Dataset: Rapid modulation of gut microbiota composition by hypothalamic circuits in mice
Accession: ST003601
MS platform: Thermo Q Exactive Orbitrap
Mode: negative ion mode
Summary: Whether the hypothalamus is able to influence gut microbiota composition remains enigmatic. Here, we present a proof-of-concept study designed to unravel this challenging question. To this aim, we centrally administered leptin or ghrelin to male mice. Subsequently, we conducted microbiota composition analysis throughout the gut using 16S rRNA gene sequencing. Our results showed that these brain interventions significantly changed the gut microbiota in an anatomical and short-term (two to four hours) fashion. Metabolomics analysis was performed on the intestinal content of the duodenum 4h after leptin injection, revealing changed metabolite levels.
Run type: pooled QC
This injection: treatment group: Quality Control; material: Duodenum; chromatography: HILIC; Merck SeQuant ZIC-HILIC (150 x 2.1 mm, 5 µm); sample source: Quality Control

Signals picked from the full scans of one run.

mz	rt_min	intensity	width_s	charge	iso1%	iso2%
73.030	7.49	3.0e5	23	-	-	-
131.036	7.49	2.7e5	59	-	-	-
180.814	7.49	2.6e5	13	-	-	-
220.083	7.49	2.6e5	13	-	-	-
146.047	7.49	2.1e5	42	-	-	-
205.036	7.49	2.0e5	42	-	-	-
182.981	7.49	2.0e5	59	-	-	-
172.099	7.49	1.8e5	36	-	-	-
172.026	7.49	1.6e5	16	-	-	-
158.083	7.49	1.2e5	52	-	-	-
90.994	7.49	1.1e5	20	-	-	-
160.063	7.49	1.1e5	23	-	-	-
144.068	7.49	1.1e5	49	-	-	-
250.003	7.49	9.8e4	23	-	-	-
91.015	7.49	8.7e4	39	-	-	-
127.016	7.49	8.6e4	59	-	-	-
100.005	7.49	8.2e4	52	-	-	-
191.011	7.49	7.3e4	36	-	-	-
165.032	7.49	5.6e4	33	-	-	-
182.923	7.49	5.0e4	33	-	-	-
136.053	7.49	4.8e4	33	-	-	-
106.024	7.49	4.6e4	26	-	-	-
115.002	7.49	4.2e4	26	-	-	-
63.505	7.49	4.1e4	17	-	-	-
220.963	7.49	3.2e4	23	-	-	-
132.068	7.49	2.6e4	29	-	-	-
91.001	7.55	1.0e6	42	-	-	-
86.000	7.55	6.9e5	59	-	-	-
207.995	7.55	5.5e5	17	-	-	-
182.983	7.55	2.8e5	36	-	-	-
256.020	7.55	2.3e5	20	-	-	-
674.325	7.55	1.3e5	13	-	-	-
137.037	7.55	8.5e4	52	-	-	-
126.021	7.55	7.3e4	49	-	-	-
137.026	7.55	6.9e4	59	-	-	-
109.042	7.55	6.6e4	49	-	-	-
499.254	7.55	5.1e4	17	-	-	-
193.072	7.55	5.1e4	29	-	-	-
187.039	7.60	5.6e5	10	-	-	-
277.065	7.60	4.8e5	13	-	-	-
